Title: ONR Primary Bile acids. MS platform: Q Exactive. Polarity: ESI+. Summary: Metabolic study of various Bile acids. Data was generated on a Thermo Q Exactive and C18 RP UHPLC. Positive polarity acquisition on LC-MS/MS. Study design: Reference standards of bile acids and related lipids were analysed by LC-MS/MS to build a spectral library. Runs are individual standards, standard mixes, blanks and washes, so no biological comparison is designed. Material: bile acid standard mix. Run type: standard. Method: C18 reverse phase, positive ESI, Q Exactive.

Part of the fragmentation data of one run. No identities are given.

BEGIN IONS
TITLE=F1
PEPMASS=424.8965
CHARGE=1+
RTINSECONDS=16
70.891 3
70.895 5
71.028 3
90.977 100
155.108 4
220.935 73
288.923 28
288.950 4
295.952 5
345.685 4
382.035 5
END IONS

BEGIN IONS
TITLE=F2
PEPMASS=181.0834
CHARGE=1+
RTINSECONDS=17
74.038 5
97.886 4
116.966 20
123.042 100
130.982 10
140.068 21
158.018 9
159.013 93
176.980 24
181.085 52
END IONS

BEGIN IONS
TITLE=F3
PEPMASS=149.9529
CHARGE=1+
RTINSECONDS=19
51.951 2
62.054 2
82.947 4
90.903 12
99.003 6
105.003 3
105.935 5
105.963 100
121.028 4
122.019 30
128.019 5
131.930 3
END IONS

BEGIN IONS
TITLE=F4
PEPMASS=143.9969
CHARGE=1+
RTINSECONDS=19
59.941 2
71.952 2
84.960 80
88.023 1
97.008 11
98.097 2
102.970 20
104.009 1
116.972 6
120.024 12
120.981 14
121.966 4
122.019 100
126.956 1
129.986 1
130.982 10
133.965 4
134.012 2
END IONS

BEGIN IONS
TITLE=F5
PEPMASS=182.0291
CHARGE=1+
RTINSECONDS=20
72.937 7
77.876 2
80.945 2
90.948 3
105.963 7
113.963 10
116.966 17
130.982 12
131.974 3
144.997 8
155.974 5
156.997 4
158.017 4
159.013 100
159.970 3
159.985 3
160.013 3
176.980 8
END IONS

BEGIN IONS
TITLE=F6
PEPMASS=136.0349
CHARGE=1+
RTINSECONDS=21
56.965 3
83.873 2
91.054 4
97.008 14
99.003 16
104.009 2
113.019 40
117.959 3
122.019 100
136.035 27
END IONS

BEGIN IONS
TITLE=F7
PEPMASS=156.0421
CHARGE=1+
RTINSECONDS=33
56.965 2
58.066 1
72.937 41
74.097 19
90.948 27
108.958 10
113.964 66
114.948 2
114.964 8
115.964 8
130.063 14
131.974 39
132.958 3
132.977 8
133.974 4
156.042 100
END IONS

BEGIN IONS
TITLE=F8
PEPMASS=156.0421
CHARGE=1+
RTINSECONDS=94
72.937 44
73.938 2
74.097 16
90.948 19
108.958 4
113.964 55
114.965 3
115.964 3
120.849 2
130.063 11
131.974 31
132.958 4
132.975 3
133.974 4
156.042 100
END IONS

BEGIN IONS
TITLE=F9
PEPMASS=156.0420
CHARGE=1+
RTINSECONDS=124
72.937 53
73.874 2
74.097 22
74.938 3
90.948 29
93.925 2
108.958 4
113.964 78
114.966 4
115.964 12
124.009 2
130.063 10
131.974 58
132.959 2
132.976 9
133.975 2
140.952 2
156.042 100
END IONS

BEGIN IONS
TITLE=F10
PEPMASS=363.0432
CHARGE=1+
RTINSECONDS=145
86.986 7
208.039 19
209.081 7
226.049 10
335.047 13
353.059 100
363.043 44
END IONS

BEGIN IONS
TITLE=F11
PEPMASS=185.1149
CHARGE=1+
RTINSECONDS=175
56.965 3
79.975 3
84.960 100
99.903 4
102.970 30
107.061 4
114.959 4
120.981 18
143.997 7
162.007 29
185.115 49
END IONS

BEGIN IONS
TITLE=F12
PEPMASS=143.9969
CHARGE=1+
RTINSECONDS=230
56.965 4
70.013 2
79.018 22
84.960 49
88.023 25
97.008 10
97.029 2
102.970 14
104.009 2
120.024 11
120.981 9
121.966 5
122.019 100
134.012 4
END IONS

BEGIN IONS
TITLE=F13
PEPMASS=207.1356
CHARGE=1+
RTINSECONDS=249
84.960 100
102.970 21
115.964 3
116.053 2
120.981 10
120.995 3
125.987 10
143.997 32
149.060 6
150.113 3
162.008 9
207.136 19
END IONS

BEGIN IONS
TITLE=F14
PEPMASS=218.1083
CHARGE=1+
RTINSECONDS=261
74.097 1
82.903 1
84.015 1
130.966 1
139.063 1
203.085 23
204.088 2
218.109 100
END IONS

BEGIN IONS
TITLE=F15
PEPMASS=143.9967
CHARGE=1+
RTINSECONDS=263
56.965 8
60.958 2
70.013 3
71.952 1
79.018 42
84.960 51
88.023 53
97.008 11
97.029 5
102.970 16
104.009 2
116.002 2
120.024 10
120.981 9
121.966 8
122.019 100
134.012 3
138.992 2
END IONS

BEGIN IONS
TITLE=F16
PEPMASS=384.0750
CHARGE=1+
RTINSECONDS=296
64.937 6
218.157 8
254.162 7
316.085 34
328.087 10
334.096 11
384.075 100
END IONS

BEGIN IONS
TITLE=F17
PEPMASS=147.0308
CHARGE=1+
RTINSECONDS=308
53.925 1
64.928 8
93.985 2
97.008 8
102.989 2
105.954 6
111.994 1
122.019 12
123.023 2
123.964 51
124.015 100
142.026 15
147.031 6
END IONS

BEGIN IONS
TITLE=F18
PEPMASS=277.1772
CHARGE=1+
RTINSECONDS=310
58.948 7
64.011 6
77.110 6
84.960 8
87.942 7
91.054 9
117.070 14
230.881 9
230.957 9
233.132 10
277.177 100
END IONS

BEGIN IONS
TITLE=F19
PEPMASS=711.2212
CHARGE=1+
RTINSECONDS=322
253.725 1
276.091 8
316.086 14
328.086 1
334.096 7
346.095 4
360.076 2
370.060 5
388.071 3
398.091 100
399.094 9
416.102 49
417.104 4
666.530 1
END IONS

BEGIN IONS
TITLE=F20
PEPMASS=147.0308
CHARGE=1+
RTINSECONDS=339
63.047 1
64.928 10
64.955 1
88.952 2
97.007 6
105.953 3
105.962 1
122.019 8
123.022 2
123.964 65
124.015 100
142.025 18
147.030 2
END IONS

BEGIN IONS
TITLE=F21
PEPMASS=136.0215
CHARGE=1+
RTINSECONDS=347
70.942 3
71.029 3
91.054 4
94.901 2
96.868 3
105.857 3
107.049 4
107.085 3
136.022 100
END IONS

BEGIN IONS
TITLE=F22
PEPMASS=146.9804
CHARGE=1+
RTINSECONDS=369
64.928 12
81.994 2
82.938 3
92.018 3
97.008 4
102.989 3
104.908 2
105.954 4
111.994 2
119.086 8
122.019 13
123.022 2
123.964 74
124.015 100
142.025 15
146.981 2
END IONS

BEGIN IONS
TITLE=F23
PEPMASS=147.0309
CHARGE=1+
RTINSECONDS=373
64.928 13
82.938 2
83.013 3
92.018 3
97.008 4
105.954 4
119.086 4
122.019 5
123.964 86
124.015 100
142.025 21
147.031 3
END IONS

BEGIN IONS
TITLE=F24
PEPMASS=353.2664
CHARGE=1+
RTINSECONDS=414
80.948 9
95.016 7
230.140 29
353.267 100
END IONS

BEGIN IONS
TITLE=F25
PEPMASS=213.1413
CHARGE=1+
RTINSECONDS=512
84.996 1
88.076 3
90.903 9
119.995 1
121.956 6
129.048 3
131.930 24
139.967 2
141.001 2
145.043 6
148.943 6
149.940 100
167.951 9
170.190 2
172.956 8
195.131 3
197.110 2
213.142 19
END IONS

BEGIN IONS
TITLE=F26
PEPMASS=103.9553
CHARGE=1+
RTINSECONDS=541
58.066 14
60.081 1
62.929 100
END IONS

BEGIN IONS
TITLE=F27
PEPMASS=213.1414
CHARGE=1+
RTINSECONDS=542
71.990 2
83.086 4
88.076 8
90.903 9
121.957 3
129.048 8
131.930 26
145.043 8
148.944 3
149.940 100
167.951 10
172.956 5
195.132 3
213.141 24
END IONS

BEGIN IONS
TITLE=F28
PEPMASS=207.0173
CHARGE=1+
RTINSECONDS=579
74.938 1
102.956 1
115.964 100
116.053 1
116.972 5
133.975 59
138.980 2
142.975 1
156.990 5
165.991 8
184.002 19
END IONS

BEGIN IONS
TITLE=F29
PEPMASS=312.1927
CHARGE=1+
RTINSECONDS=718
84.960 42
102.970 10
148.087 13
174.900 16
189.114 13
192.911 58
210.921 40
220.906 37
230.140 16
230.890 11
238.916 25
247.904 21
248.901 100
254.140 14
265.915 30
266.911 100
284.922 8
312.192 15
END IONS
